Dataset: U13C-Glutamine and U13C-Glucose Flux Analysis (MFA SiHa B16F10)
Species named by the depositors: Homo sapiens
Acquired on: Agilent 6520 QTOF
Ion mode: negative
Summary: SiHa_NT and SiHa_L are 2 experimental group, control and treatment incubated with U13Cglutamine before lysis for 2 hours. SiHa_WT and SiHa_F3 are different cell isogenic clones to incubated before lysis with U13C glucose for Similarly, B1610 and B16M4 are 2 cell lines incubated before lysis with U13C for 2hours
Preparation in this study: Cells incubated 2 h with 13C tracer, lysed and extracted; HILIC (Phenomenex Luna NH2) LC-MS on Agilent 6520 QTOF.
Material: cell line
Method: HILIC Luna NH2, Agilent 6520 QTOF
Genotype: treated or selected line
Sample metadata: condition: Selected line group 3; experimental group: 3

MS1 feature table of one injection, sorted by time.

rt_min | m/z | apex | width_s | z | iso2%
1.97 | 196.906 | 1.1e3 | 18 | - | -
1.97 | 364.890 | 1.1e3 | 17 | - | -
1.99 | 141.017 | 2.4e3 | 28 | - | -
1.99 | 473.284 | 1.8e3 | 7 | - | -
1.99 | 195.036 | 1.3e3 | 34 | - | -
1.99 | 404.232 | 1.1e3 | 29 | - | -
2.01 | 263.011 | 2.5e3 | 13 | - | -
2.01 | 389.119 | 1.3e3 | 16 | - | -
2.01 | 175.163 | 1.2e3 | 17 | - | -
2.02 | 433.278 | 1.2e3 | 12 | - | -
2.02 | 602.338 | 1.1e3 | 9 | - | -
2.04 | 310.902 | 2.7e3 | 10 | 1 | -
2.04 | 176.983 | 2.5e3 | 26 | - | -
2.04 | 254.959 | 1.4e3 | 31 | - | -
2.04 | 607.380 | 1.3e3 | 29 | - | -
2.04 | 132.937 | 1.1e3 | 33 | - | -
2.06 | 448.263 | 1.4e3 | 19 | - | -
2.07 | 234.924 | 2.4e3 | 22 | - | -
2.07 | 432.263 | 2.0e3 | 36 | - | -
2.09 | 558.331 | 1.3e3 | 15 | - | -
2.09 | 389.122 | 1.2e3 | 11 | - | -
2.11 | 246.941 | 1.3e3 | 17 | - | -
2.14 | 339.034 | 1.2e3 | 6 | - | -
2.16 | 390.315 | 1.4e3 | 6 | - | -
2.16 | 261.126 | 1.3e3 | 42 | - | -
2.16 | 463.275 | 1.2e3 | 9 | - | -
2.16 | 696.319 | 1.1e3 | 10 | - | -
2.16 | 618.349 | 1.1e3 | 12 | - | -
2.17 | 461.286 | 1.6e3 | 18 | - | -
2.17 | 494.307 | 1.4e3 | 20 | - | -
2.17 | 254.907 | 1.3e3 | 62 | - | -
2.17 | 235.111 | 1.2e3 | 17 | - | -
2.17 | 459.291 | 1.2e3 | 26 | - | -
2.17 | 250.077 | 1.1e3 | 7 | - | -
2.19 | 168.963 | 2.6e3 | 33 | - | -
2.19 | 217.101 | 1.1e3 | 7 | - | -
2.19 | 304.169 | 1.1e3 | 34 | - | -
2.21 | 557.329 | 2.4e3 | 26 | - | -
2.21 | 343.171 | 2.0e3 | 27 | - | -
2.21 | 206.163 | 1.6e3 | 28 | - | -
2.22 | 695.315 | 1.3e3 | 28 | - | -
2.22 | 447.279 | 1.3e3 | 7 | - | -
2.24 | 263.100 | 1.8e3 | 19 | - | -
2.24 | 347.089 | 1.1e3 | 8 | - | -
2.26 | 418.322 | 2.8e3 | 22 | 1 | -
2.26 | 461.356 | 1.5e3 | 8 | 1 | -
2.26 | 425.303 | 1.4e3 | 31 | - | -
2.26 | 604.341 | 1.4e3 | 30 | - | -
2.26 | 451.334 | 1.2e3 | 22 | - | -
2.26 | 421.148 | 1.2e3 | 19 | - | -
2.26 | 566.349 | 1.1e3 | 14 | - | -
2.27 | 289.059 | 2.6e3 | 13 | - | -
2.27 | 628.354 | 1.5e3 | 18 | - | -
2.29 | 392.305 | 3.3e3 | 21 | 1 | -
2.29 | 569.355 | 1.5e3 | 10 | - | -
2.31 | 570.345 | 1.2e3 | 15 | - | -
2.32 | 463.358 | 1.7e3 | 14 | - | -
2.32 | 405.299 | 1.6e3 | 13 | - | -
2.34 | 219.175 | 2.8e3 | 23 | 1 | -
2.34 | 452.354 | 2.0e3 | 28 | - | -
2.34 | 150.935 | 1.8e3 | 21 | - | -
2.36 | 315.291 | 2.0e3 | 18 | - | -
2.37 | 341.306 | 1.8e3 | 16 | - | -
2.37 | 508.333 | 1.2e3 | 17 | - | -
2.39 | 401.326 | 2.3e3 | 27 | - | -
2.39 | 793.310 | 1.6e3 | 20 | 1 | -
2.39 | 374.139 | 1.3e3 | 7 | - | -
2.41 | 281.248 | 3.1e3 | 27 | - | -
2.41 | 390.319 | 2.5e3 | 21 | - | -
2.41 | 199.092 | 2.2e3 | 27 | - | -
2.41 | 461.352 | 1.7e3 | 8 | - | -
2.41 | 336.325 | 1.4e3 | 11 | - | -
2.42 | 405.302 | 2.6e3 | 19 | - | -
2.42 | 123.012 | 2.0e3 | 18 | - | -
2.42 | 343.320 | 1.7e3 | 20 | - | -
2.42 | 329.288 | 1.4e3 | 18 | - | -
2.42 | 240.059 | 1.4e3 | 5 | - | -
2.42 | 152.931 | 1.1e3 | 21 | - | -
2.44 | 474.219 | 2.8e3 | 10 | - | -
2.44 | 403.336 | 2.0e3 | 12 | - | -
2.44 | 253.218 | 1.2e3 | 27 | - | -
2.44 | 336.329 | 1.2e3 | 11 | - | -
2.46 | 417.353 | 2.9e3 | 12 | - | -
2.46 | 259.112 | 2.1e3 | 40 | - | -
2.46 | 463.357 | 1.6e3 | 14 | - | -
2.46 | 345.282 | 1.4e3 | 15 | - | -
2.46 | 473.381 | 1.2e3 | 10 | - | -
2.46 | 625.505 | 1.2e3 | 11 | - | -
2.47 | 178.086 | 2.8e3 | 22 | - | -
2.47 | 679.545 | 2.1e3 | 18 | 1 | 51
2.47 | 678.551 | 2.1e3 | 14 | - | -
2.47 | 653.528 | 1.4e3 | 21 | 1 | -
2.47 | 618.482 | 1.2e3 | 12 | - | -
2.47 | 227.201 | 1.1e3 | 30 | - | -
2.49 | 283.033 | 2.1e3 | 18 | - | -
2.49 | 679.541 | 2.1e3 | 9 | 1 | 52
2.49 | 297.049 | 2.0e3 | 6 | - | -
2.49 | 635.210 | 1.3e3 | 29 | - | -
2.49 | 715.597 | 1.2e3 | 11 | - | -
2.49 | 332.273 | 1.1e3 | 25 | - | -
